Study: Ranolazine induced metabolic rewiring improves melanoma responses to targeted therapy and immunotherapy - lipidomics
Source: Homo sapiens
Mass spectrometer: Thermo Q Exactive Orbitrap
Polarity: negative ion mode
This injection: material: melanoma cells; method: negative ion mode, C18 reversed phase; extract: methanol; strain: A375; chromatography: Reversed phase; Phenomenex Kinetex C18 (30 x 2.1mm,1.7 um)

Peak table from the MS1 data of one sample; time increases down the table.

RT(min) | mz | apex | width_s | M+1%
2.31 | 461.3495 | 2.0e4 | 2 | -
2.31 | 172.0972 | 1.7e4 | 7 | -
2.31 | 355.2132 | 1.3e4 | 3 | -
2.31 | 485.2761 | 1.3e4 | 4 | -
2.31 | 218.8760 | 1.2e4 | 5 | -
2.32 | 481.2998 | 5.5e4 | 5 | 34
2.32 | 443.3017 | 5.1e4 | 7 | 26
2.32 | 568.3630 | 4.3e4 | 5 | 39
2.32 | 585.3646 | 2.6e4 | 5 | -
2.32 | 483.3328 | 1.2e4 | 10 | -
2.32 | 146.8623 | 1.1e4 | 4 | -
2.33 | 301.2174 | 5.4e4 | 3 | -
2.33 | 459.3334 | 3.5e4 | 4 | -
2.33 | 144.1100 | 1.3e4 | 2 | -
2.33 | 187.0969 | 7.0e4 | 74 | -
2.33 | 412.3431 | 3.8e4 | 3 | -
2.33 | 463.2913 | 2.0e4 | 16 | -
2.33 | 445.2083 | 1.6e4 | 27 | -
2.33 | 209.1179 | 1.3e4 | 12 | -
2.33 | 273.1709 | 1.2e4 | 3 | -
2.33 | 178.8581 | 1.1e4 | 2 | -
2.34 | 323.2594 | 8.0e4 | 5 | 23
2.34 | 309.2052 | 6.9e4 | 4 | -
2.34 | 277.2175 | 5.2e4 | 4 | -
2.34 | 225.0250 | 2.2e4 | 4 | -
2.34 | 423.3485 | 1.6e4 | 7 | -
2.34 | 428.3382 | 1.5e4 | 2 | -
2.34 | 373.2233 | 1.4e4 | 9 | -
2.35 | 247.1187 | 1.6e5 | 3 | 13
2.35 | 466.2942 | 5.9e4 | 2 | -
2.35 | 349.2421 | 3.8e4 | 3 | -
2.35 | 566.3834 | 3.5e4 | 3 | -
2.35 | 258.9008 | 2.4e4 | 36 | -
2.35 | 138.0186 | 1.8e4 | 123 | -
2.35 | 201.1491 | 1.4e4 | 89 | -
2.35 | 567.4633 | 1.2e4 | 4 | -
2.35 | 449.2398 | 1.1e4 | 2 | -
2.36 | 395.2442 | 3.8e4 | 4 | -
2.36 | 551.3824 | 3.2e4 | 4 | -
2.36 | 564.3676 | 3.0e4 | 9 | -
2.36 | 671.4181 | 2.5e4 | 2 | -
2.36 | 734.4134 | 2.3e4 | 2 | -
2.36 | 594.3776 | 1.6e4 | 2 | -
2.36 | 349.2751 | 1.5e4 | 3 | -
2.36 | 599.3805 | 1.5e4 | 5 | -
2.36 | 339.1818 | 1.3e4 | 5 | -
2.36 | 373.1507 | 1.2e4 | 4 | -
2.36 | 219.1752 | 5.4e4 | 9 | -
2.37 | 233.1029 | 6.9e4 | 4 | -
2.37 | 189.0397 | 1.6e4 | 4 | -
2.37 | 441.2505 | 1.5e4 | 6 | -
2.37 | 245.0668 | 1.4e4 | 4 | -
2.39 | 462.2996 | 1.1e5 | 3 | 22
2.39 | 457.3176 | 1.0e5 | 5 | 27
2.39 | 387.2756 | 3.7e4 | 10 | -
2.39 | 255.2469 | 1.7e4 | 8 | -
2.39 | 552.3678 | 1.5e4 | 4 | -
2.39 | 477.2702 | 1.4e4 | 11 | -
2.39 | 156.0657 | 1.4e4 | 2 | -
2.39 | 235.9789 | 1.3e4 | 4 | -
2.39 | 219.0872 | 4.1e4 | 3 | -
2.39 | 191.0555 | 1.9e4 | 2 | -
2.39 | 127.0389 | 1.9e4 | 8 | -
2.39 | 153.0547 | 1.8e4 | 27 | -
2.39 | 229.0716 | 1.8e4 | 4 | -
2.39 | 128.0341 | 1.6e4 | 8 | -
2.39 | 182.0816 | 1.5e4 | 5 | -
2.39 | 200.0924 | 1.5e4 | 2 | -
2.39 | 166.0502 | 1.3e4 | 2 | -
2.39 | 501.3659 | 1.2e4 | 2 | -
2.40 | 543.2978 | 5.3e4 | 3 | 33
2.40 | 708.4467 | 2.0e4 | 3 | -
2.40 | 303.1089 | 1.5e4 | 5 | -
2.40 | 498.3904 | 1.3e4 | 3 | -
2.40 | 265.2175 | 1.2e4 | 3 | -
2.41 | 328.2577 | 2.0e4 | 7 | -
2.41 | 312.2628 | 1.6e4 | 21 | -
2.41 | 146.8624 | 1.6e4 | 2 | -
2.42 | 294.1351 | 2.2e4 | 3 | -
2.42 | 236.9771 | 1.6e4 | 5 | -
2.42 | 438.3696 | 1.4e4 | 3 | -
2.42 | 508.3410 | 4.0e4 | 3 | -
2.42 | 185.9105 | 2.2e4 | 39 | -
2.42 | 325.0789 | 1.8e4 | 8 | -
2.42 | 447.1344 | 1.1e4 | 4 | -
2.43 | 216.8800 | 2.5e4 | 7 | -
2.43 | 171.8845 | 2.2e4 | 40 | -
2.43 | 613.3969 | 1.8e4 | 9 | -
2.43 | 585.3504 | 1.7e4 | 2 | -
2.43 | 525.4163 | 1.5e4 | 4 | -
2.43 | 385.2235 | 1.5e4 | 30 | -
2.43 | 186.1210 | 1.2e4 | 4 | -
2.43 | 493.2657 | 1.1e4 | 3 | -
2.44 | 391.3055 | 1.7e4 | 3 | -
2.44 | 218.8761 | 1.4e4 | 4 | -
2.44 | 223.1338 | 1.3e4 | 8 | -
2.44 | 169.0498 | 2.7e4 | 9 | -
2.44 | 203.0921 | 2.7e4 | 5 | -
2.44 | 153.0547 | 2.3e4 | 2 | -
2.44 | 168.0658 | 1.9e4 | 6 | -
2.44 | 183.0040 | 1.6e4 | 10 | -
2.44 | 144.0656 | 1.5e4 | 6 | -
2.44 | 151.0754 | 1.5e4 | 7 | -
2.44 | 149.0598 | 1.5e4 | 9 | -
2.45 | 450.2995 | 4.7e4 | 5 | -
2.45 | 403.3068 | 1.9e4 | 2 | -
2.46 | 325.2750 | 1.3e5 | 11 | -
2.46 | 494.3621 | 6.0e4 | 3 | -
2.46 | 472.3364 | 1.5e4 | 3 | -
2.46 | 397.1870 | 1.5e4 | 2 | -
2.46 | 130.0862 | 1.3e4 | 10 | -
2.46 | 548.4175 | 3.2e4 | 3 | -
2.46 | 608.3941 | 3.1e4 | 4 | -
2.46 | 565.2873 | 3.0e4 | 3 | -
2.46 | 207.1386 | 2.6e4 | 65 | -
2.46 | 562.3129 | 2.5e4 | 3 | -
2.46 | 134.0460 | 1.3e4 | 4 | -
2.47 | 217.8779 | 3.4e4 | 8 | -
2.48 | 433.3323 | 6.3e4 | 7 | -
2.48 | 375.2931 | 3.3e4 | 6 | -
2.48 | 136.0757 | 3.0e4 | 44 | -
2.48 | 231.9433 | 2.4e4 | 25 | -
2.48 | 526.2525 | 1.7e4 | 6 | -
2.49 | 209.9486 | 1.0e5 | 15 | -
2.49 | 245.8947 | 8.2e4 | 45 | -
2.49 | 243.9530 | 7.8e4 | 64 | -
2.49 | 413.2913 | 2.0e4 | 9 | -
2.50 | 566.3828 | 1.5e5 | 3 | -
2.50 | 143.0703 | 1.4e5 | 131 | -
2.50 | 564.3449 | 5.6e4 | 3 | -
2.50 | 506.3251 | 4.8e4 | 2 | -
2.50 | 168.0018 | 4.5e4 | 109 | -
2.50 | 183.1383 | 3.0e4 | 128 | -
2.50 | 439.3067 | 2.9e4 | 3 | -
2.50 | 255.2467 | 2.6e4 | 6 | -
2.51 | 572.4979 | 1.4e5 | 4 | -
2.51 | 655.4221 | 9.4e4 | 3 | -
2.51 | 485.3489 | 9.0e4 | 9 | -
2.51 | 609.5101 | 7.8e4 | 11 | -
2.51 | 439.3429 | 7.1e4 | 13 | -
2.51 | 455.3750 | 6.3e4 | 7 | -
2.51 | 365.2190 | 5.8e4 | 16 | -
2.51 | 547.3100 | 5.0e4 | 2 | -
2.51 | 287.1867 | 4.8e4 | 8 | -
2.51 | 192.8558 | 3.7e4 | 7 | -
2.51 | 172.1052 | 3.0e4 | 30 | -
2.51 | 141.0910 | 2.4e4 | 127 | -
2.52 | 511.4366 | 7.9e4 | 9 | -
2.52 | 425.3634 | 7.8e4 | 6 | -
2.52 | 395.3529 | 7.1e4 | 7 | -
2.52 | 511.4006 | 7.1e4 | 2 | -
2.52 | 487.4004 | 6.9e4 | 5 | -
2.52 | 436.2058 | 6.0e4 | 37 | -
2.52 | 275.1140 | 5.0e4 | 11 | -
2.52 | 373.2240 | 4.9e4 | 6 | -
2.52 | 315.1090 | 4.3e4 | 5 | -
2.52 | 303.1450 | 4.0e4 | 4 | -
2.52 | 313.2024 | 3.7e4 | 5 | -
2.52 | 523.4002 | 3.3e4 | 4 | -
2.52 | 139.0753 | 2.9e4 | 11 | -
2.53 | 752.5107 | 1.3e5 | 4 | 53
2.53 | 349.2765 | 1.2e5 | 3 | -
2.53 | 217.0390 | 8.9e4 | 5 | -
2.53 | 335.2207 | 8.8e4 | 5 | -
2.53 | 282.9577 | 6.9e4 | 3 | -
2.53 | 529.4475 | 6.7e4 | 5 | -
2.53 | 297.1530 | 6.4e4 | 24 | -
2.53 | 379.3224 | 6.0e4 | 10 | -
2.53 | 341.3060 | 5.7e4 | 6 | -
2.53 | 215.1649 | 5.5e4 | 5 | -
2.53 | 369.2639 | 5.4e4 | 5 | -
2.53 | 474.2860 | 4.9e4 | 5 | -
2.53 | 425.1856 | 4.8e4 | 9 | -
2.53 | 383.2076 | 4.8e4 | 8 | -
2.53 | 329.2333 | 4.8e4 | 15 | -
2.53 | 403.2336 | 4.6e4 | 15 | -
2.53 | 493.2653 | 4.5e4 | 4 | -
2.53 | 246.9809 | 4.5e4 | 2 | -
2.53 | 751.5160 | 4.4e4 | 3 | -
2.53 | 506.1497 | 4.4e4 | 6 | -
2.53 | 419.2289 | 4.4e4 | 6 | -
2.53 | 385.2954 | 4.3e4 | 5 | -
2.53 | 351.2911 | 4.1e4 | 5 | -
2.53 | 261.0980 | 4.1e4 | 3 | -
2.53 | 307.1939 | 4.0e4 | 4 | -
2.53 | 214.1525 | 3.9e4 | 6 | -
2.53 | 429.1068 | 3.3e4 | 4 | -
2.53 | 155.1067 | 3.2e4 | 5 | -
2.53 | 353.2696 | 2.9e4 | 4 | -
2.53 | 231.1236 | 2.9e4 | 7 | -
2.53 | 183.0655 | 2.6e4 | 9 | -
2.53 | 150.0550 | 2.4e4 | 39 | -
2.54 | 392.2656 | 1.5e5 | 4 | -
2.54 | 339.1998 | 1.2e5 | 6 | -
2.54 | 158.9380 | 1.2e5 | 4 | -
2.54 | 372.2761 | 1.2e5 | 4 | -
2.54 | 451.3787 | 9.3e4 | 4 | -
2.54 | 627.5200 | 8.6e4 | 3 | -
2.54 | 597.5094 | 8.4e4 | 3 | -
2.54 | 243.0874 | 8.3e4 | 6 | -
2.54 | 997.8105 | 8.3e4 | 2 | -
2.54 | 507.1503 | 8.2e4 | 4 | -
2.54 | 202.9868 | 7.9e4 | 5 | -
2.54 | 355.3221 | 7.6e4 | 17 | -
2.54 | 269.1033 | 6.9e4 | 3 | -
2.54 | 187.0605 | 6.6e4 | 12 | -
2.54 | 285.0982 | 6.1e4 | 29 | -
2.54 | 471.3327 | 5.9e4 | 16 | -
2.54 | 501.1515 | 5.8e4 | 3 | -
2.54 | 345.1912 | 5.4e4 | 6 | -
2.54 | 409.3315 | 5.1e4 | 5 | -
2.54 | 437.3638 | 5.1e4 | 13 | -
2.54 | 341.1089 | 5.0e4 | 4 | -
2.54 | 399.2389 | 4.9e4 | 5 | -
2.54 | 253.1807 | 4.9e4 | 28 | -
2.54 | 340.2935 | 4.7e4 | 8 | -
2.54 | 327.2908 | 4.6e4 | 6 | -
2.54 | 178.9718 | 4.4e4 | 4 | -
2.54 | 457.2810 | 4.4e4 | 4 | -
2.54 | 229.1807 | 4.3e4 | 4 | -
2.54 | 467.3380 | 4.3e4 | 6 | -
2.54 | 229.0714 | 4.1e4 | 3 | -
2.54 | 291.1452 | 4.0e4 | 4 | -
2.54 | 168.9884 | 3.9e4 | 7 | -
2.54 | 339.1813 | 3.7e4 | 6 | -
2.54 | 197.1541 | 3.5e4 | 67 | -
2.54 | 295.1550 | 3.4e4 | 3 | -
2.54 | 169.1225 | 3.1e4 | 12 | -
2.54 | 231.0871 | 1.5e5 | 12 | -
2.54 | 390.0924 | 1.4e5 | 3 | -
2.54 | 388.4855 | 1.1e5 | 3 | -
2.54 | 309.2051 | 6.9e4 | 11 | -
2.54 | 183.1018 | 6.7e4 | 32 | -
2.54 | 504.1506 | 6.4e4 | 4 | -
2.54 | 173.1174 | 6.1e4 | 7 | -
2.54 | 293.1784 | 5.7e4 | 5 | -
2.54 | 451.3421 | 4.5e4 | 5 | -
2.54 | 495.4051 | 3.6e4 | 14 | -
2.54 | 355.2485 | 3.5e4 | 6 | -
2.54 | 325.1297 | 3.5e4 | 6 | -
2.54 | 271.0826 | 3.2e4 | 3 | -
2.54 | 137.0596 | 2.3e4 | 16 | -
2.55 | 224.0274 | 8.0e4 | 4 | -
2.55 | 306.2005 | 4.9e4 | 5 | -
2.55 | 413.2543 | 4.6e4 | 4 | -
2.55 | 501.4164 | 4.4e4 | 3 | -
2.55 | 131.0701 | 3.8e4 | 10 | -
2.56 | 225.0248 | 5.8e4 | 3 | -
2.56 | 453.3584 | 5.7e4 | 16 | -
2.56 | 239.0922 | 4.4e4 | 10 | -
2.56 | 323.2588 | 3.5e4 | 3 | -
2.56 | 154.9464 | 2.6e4 | 4 | -
2.57 | 297.0472 | 5.5e4 | 8 | -
2.57 | 143.9902 | 3.6e4 | 3 | -
2.57 | 186.1572 | 2.4e4 | 2 | -
2.58 | 468.2889 | 4.7e4 | 10 | -
2.58 | 211.0971 | 3.7e4 | 4 | -
2.58 | 437.2884 | 3.4e4 | 3 | -
2.58 | 499.3645 | 1.2e5 | 5 | -
2.58 | 159.9778 | 9.7e4 | 29 | -
2.58 | 495.2250 | 4.9e4 | 2 | -
2.58 | 465.3939 | 4.9e4 | 2 | -
2.58 | 427.3069 | 4.0e4 | 4 | -
2.59 | 419.2395 | 1.2e5 | 5 | -
2.59 | 389.2058 | 1.1e5 | 4 | -
2.59 | 256.2220 | 9.8e4 | 3 | -
2.59 | 431.1937 | 9.6e4 | 12 | 37
2.59 | 615.4584 | 8.2e4 | 2 | -
2.59 | 553.4839 | 7.8e4 | 12 | -
2.59 | 245.8945 | 7.7e4 | 9 | -
2.59 | 250.1447 | 7.6e4 | 11 | -
2.59 | 427.3217 | 6.7e4 | 2 | -
2.59 | 413.3267 | 5.5e4 | 14 | -
2.59 | 433.2434 | 5.2e4 | 6 | -
2.59 | 469.3530 | 4.9e4 | 4 | -
2.59 | 422.2137 | 4.8e4 | 2 | -
2.59 | 552.2658 | 4.3e4 | 8 | -
2.59 | 311.1503 | 4.3e4 | 3 | -
2.59 | 433.2073 | 4.3e4 | 9 | -
2.59 | 375.1915 | 3.9e4 | 2 | -
2.59 | 145.0858 | 3.8e4 | 8 | -
2.59 | 325.1653 | 3.8e4 | 8 | -
2.59 | 469.2815 | 3.0e4 | 5 | -
2.60 | 353.2101 | 1.6e5 | 3 | -
2.60 | 903.4627 | 1.5e5 | 2 | 95
2.60 | 361.2474 | 6.1e4 | 4 | -
2.60 | 427.3421 | 5.5e4 | 9 | -
2.60 | 525.4164 | 5.4e4 | 10 | -
2.60 | 231.9434 | 4.4e4 | 2 | -
2.60 | 461.2760 | 3.8e4 | 5 | -
2.60 | 195.1385 | 3.6e4 | 11 | -
2.60 | 315.2538 | 3.6e4 | 5 | -
2.60 | 245.0663 | 3.5e4 | 3 | -
2.60 | 385.2954 | 3.4e4 | 3 | -
2.60 | 413.2209 | 8.9e4 | 6 | -
2.60 | 213.1127 | 5.1e4 | 18 | -
2.60 | 143.0450 | 3.9e4 | 8 | -
2.60 | 531.2812 | 3.7e4 | 5 | -
2.61 | 736.8923 | 1.1e5 | 3 | 57
2.61 | 728.8945 | 1.1e5 | 4 | 70
2.61 | 479.3736 | 9.7e4 | 8 | -
2.61 | 441.3225 | 5.0e4 | 11 | -
2.61 | 455.2651 | 4.6e4 | 6 | -
2.61 | 489.2702 | 4.2e4 | 14 | -
2.61 | 427.2328 | 4.0e4 | 10 | -
2.61 | 401.2904 | 4.0e4 | 5 | -
2.61 | 201.9054 | 3.7e4 | 3 | -
2.61 | 441.3587 | 3.7e4 | 4 | -
2.61 | 354.3092 | 3.5e4 | 4 | -
2.61 | 194.9052 | 3.2e4 | 4 | -
2.61 | 339.1449 | 2.5e4 | 3 | -
2.62 | 305.2486 | 1.0e5 | 7 | -
2.62 | 523.4727 | 7.9e4 | 16 | -
2.62 | 525.2489 | 6.4e4 | 31 | -
2.62 | 669.4589 | 6.0e4 | 4 | -
2.62 | 539.4316 | 5.0e4 | 14 | -
2.62 | 293.2490 | 4.1e4 | 4 | -
2.62 | 390.2678 | 1.3e5 | 6 | -
2.62 | 389.3708 | 8.9e4 | 4 | -
2.62 | 405.2232 | 5.8e4 | 7 | -
2.62 | 158.1257 | 5.5e4 | 11 | -
2.62 | 567.4994 | 5.1e4 | 10 | -
2.62 | 469.3892 | 4.6e4 | 18 | -
2.62 | 291.1453 | 4.2e4 | 5 | -
2.62 | 160.9784 | 3.9e4 | 5 | -
2.62 | 266.1515 | 3.1e4 | 3 | -
2.62 | 391.2629 | 3.0e4 | 3 | -
2.63 | 540.1693 | 9.9e4 | 12 | 26
2.63 | 160.9728 | 8.3e4 | 29 | -
2.63 | 427.1982 | 6.1e4 | 17 | -
2.63 | 388.4879 | 5.1e4 | 2 | -
2.63 | 517.3012 | 4.7e4 | 14 | -
2.63 | 409.3318 | 4.5e4 | 4 | -
2.63 | 385.2592 | 4.5e4 | 8 | -
2.63 | 377.2806 | 4.5e4 | 5 | -
2.63 | 411.3108 | 4.2e4 | 4 | -
2.63 | 343.2491 | 4.0e4 | 6 | -
2.63 | 363.2023 | 4.0e4 | 6 | -
2.63 | 391.1979 | 3.4e4 | 5 | -
2.64 | 407.2652 | 1.6e5 | 21 | -
2.64 | 353.3059 | 1.3e5 | 12 | -
2.64 | 389.2496 | 1.1e5 | 4 | -
2.64 | 390.2731 | 9.5e4 | 4 | -
2.64 | 389.0727 | 8.0e4 | 5 | -
2.64 | 390.0923 | 5.6e4 | 3 | -
2.64 | 299.2227 | 4.6e4 | 15 | -
2.64 | 366.2263 | 4.4e4 | 3 | -
2.64 | 526.2516 | 4.3e4 | 3 | -
2.64 | 483.3690 | 4.3e4 | 8 | -
2.64 | 353.1982 | 3.9e4 | 8 | -
2.64 | 669.5385 | 3.7e4 | 2 | -
2.64 | 256.1995 | 3.5e4 | 5 | -
2.64 | 369.2641 | 3.4e4 | 5 | -
2.64 | 559.4711 | 3.3e4 | 2 | -
2.64 | 547.3118 | 2.7e4 | 4 | -
2.65 | 389.2112 | 9.5e4 | 2 | -
2.65 | 389.5018 | 6.4e4 | 5 | -
2.65 | 255.1904 | 4.4e4 | 3 | -
2.65 | 135.0438 | 3.8e4 | 8 | -
2.65 | 205.6340 | 3.7e4 | 3 | -
2.65 | 253.1446 | 3.4e4 | 12 | -
2.65 | 203.0225 | 3.3e4 | 4 | -
2.65 | 339.2168 | 3.0e4 | 2 | -
2.66 | 496.2400 | 3.7e4 | 4 | -
2.66 | 381.3009 | 3.7e4 | 3 | -
2.66 | 511.4010 | 3.5e4 | 7 | -
2.66 | 401.2539 | 3.4e4 | 5 | -
2.66 | 457.2090 | 3.0e4 | 4 | -
2.66 | 467.2865 | 1.5e5 | 16 | -
2.66 | 508.3403 | 6.2e4 | 3 | -
2.66 | 369.1916 | 4.0e4 | 12 | -
2.66 | 177.0912 | 3.9e4 | 4 | -
2.67 | 367.3215 | 5.6e4 | 16 | -
2.67 | 567.3537 | 4.9e4 | 3 | -
2.67 | 468.2390 | 4.8e4 | 2 | -
2.67 | 501.2702 | 4.2e4 | 9 | -
2.67 | 515.2859 | 3.3e4 | 3 | -
2.67 | 443.2645 | 2.8e4 | 3 | -
2.68 | 209.9485 | 1.1e5 | 9 | -
2.68 | 415.3217 | 7.0e4 | 4 | -
2.68 | 475.2552 | 5.5e4 | 14 | -
2.68 | 1026.5786 | 5.4e4 | 2 | -
2.68 | 963.5843 | 5.3e4 | 8 | -
2.68 | 389.2196 | 5.0e4 | 2 | -
2.68 | 469.2443 | 4.9e4 | 3 | -
2.68 | 216.8798 | 4.7e4 | 4 | -
2.68 | 190.8586 | 4.2e4 | 9 | -
2.68 | 231.9434 | 3.7e4 | 3 | -
2.68 | 194.9052 | 3.6e4 | 2 | -
2.69 | 522.2369 | 5.3e4 | 3 | -
2.69 | 1326.7509 | 4.4e4 | 3 | -
2.69 | 427.3217 | 4.2e4 | 2 | -
2.69 | 375.2939 | 4.1e4 | 8 | -
2.69 | 161.9125 | 3.1e4 | 4 | -
2.69 | 381.2290 | 1.4e5 | 4 | -
2.69 | 345.1914 | 4.1e4 | 8 | -
2.69 | 427.3064 | 3.4e4 | 2 | -
2.69 | 186.1571 | 3.1e4 | 3 | -
2.69 | 200.8583 | 2.9e4 | 2 | -
2.71 | 477.3578 | 6.5e4 | 3 | -
